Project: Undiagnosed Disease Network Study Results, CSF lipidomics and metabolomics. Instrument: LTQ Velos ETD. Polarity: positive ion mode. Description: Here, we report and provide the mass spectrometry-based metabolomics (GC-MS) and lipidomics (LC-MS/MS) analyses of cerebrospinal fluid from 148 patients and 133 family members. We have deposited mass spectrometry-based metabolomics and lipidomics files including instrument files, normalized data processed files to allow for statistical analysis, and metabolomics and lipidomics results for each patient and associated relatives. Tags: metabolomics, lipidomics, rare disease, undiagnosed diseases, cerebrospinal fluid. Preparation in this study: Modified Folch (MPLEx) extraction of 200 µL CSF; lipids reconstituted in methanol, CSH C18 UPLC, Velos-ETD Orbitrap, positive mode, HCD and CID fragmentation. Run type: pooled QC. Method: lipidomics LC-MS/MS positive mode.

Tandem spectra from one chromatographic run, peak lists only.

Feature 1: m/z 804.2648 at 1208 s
237.105 18
311.114 2
533.155 3
754.581 14
755.262 100

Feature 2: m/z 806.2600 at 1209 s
163.061 3
223.065 2
237.080 100
238.080 25
239.076 25
311.099 5
312.098 2
313.096 3

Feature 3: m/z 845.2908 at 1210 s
281.272 10
297.897 9
344.801 9
478.415 15
479.492 8
504.458 53
505.484 12
506.377 12
624.746 7
715.709 7
756.750 18
760.645 13
763.624 7
774.537 17
784.654 100
785.788 34
786.645 10
788.273 14
792.793 7
813.838 6
815.278 19
826.667 8

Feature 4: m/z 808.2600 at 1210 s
163.061 4
223.066 2
237.080 100
238.080 49
239.076 68
240.078 13
241.073 5
311.099 4
312.099 4
313.096 5
314.098 2

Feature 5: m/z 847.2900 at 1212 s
369.354 5
500.590 4
504.484 32
506.511 5
521.268 5
540.502 8
549.406 100
550.264 40
575.582 9
580.446 11
703.672 21
758.720 22
760.746 18
762.726 24
779.775 13
784.787 26
787.265 48
787.880 78
797.710 19
817.214 26
829.666 91

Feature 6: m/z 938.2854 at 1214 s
147.065 4
149.045 16
207.033 3
221.085 11
223.064 12
225.044 13
237.080 66
239.097 3
266.999 21
281.052 36
285.010 30
299.062 22
311.099 4
326.964 3
339.036 3
341.018 53
355.071 100
359.030 29
371.099 3
400.984 3
415.033 4
429.091 13

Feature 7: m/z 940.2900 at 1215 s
281.096 5
340.988 6
355.025 25
356.044 12
356.998 16
371.059 10
373.147 6
429.038 41
430.052 22
431.048 39
445.069 8
447.076 7
503.128 6
505.156 6
521.082 4
579.128 5
653.042 8
782.572 6
889.235 7
890.414 29
891.193 100
905.179 28

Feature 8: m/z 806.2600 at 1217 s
163.061 3
223.064 3
237.080 100
238.081 25
239.076 25
311.099 5
312.101 2
313.096 3

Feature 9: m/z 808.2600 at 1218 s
146.982 13
163.061 3
184.073 3
223.064 3
237.080 100
238.080 45
239.076 60
240.078 14
241.072 4
247.925 2
264.268 3
265.274 3
311.098 4
312.098 4
313.096 6
360.973 2
603.541 6
625.519 9
772.098 2

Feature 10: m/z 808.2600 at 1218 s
237.085 8
238.093 4
239.062 4
625.565 4
627.539 2
749.601 23
757.434 3
758.601 17
759.228 100
782.672 3

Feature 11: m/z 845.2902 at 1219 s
478.496 33
479.425 26
480.303 6
504.318 100
505.410 37
506.408 22
507.581 8
541.441 6
562.491 6
588.112 33
589.557 14
713.479 6
714.850 6
760.652 81
774.817 42
784.700 63
785.792 54
786.740 27
798.741 11
808.935 6
815.472 8
828.581 6

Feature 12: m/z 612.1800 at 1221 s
221.120 5
281.022 4
283.118 4
355.061 55
356.082 34
357.054 100
371.099 3
372.072 3
373.145 5
579.132 8
595.067 7
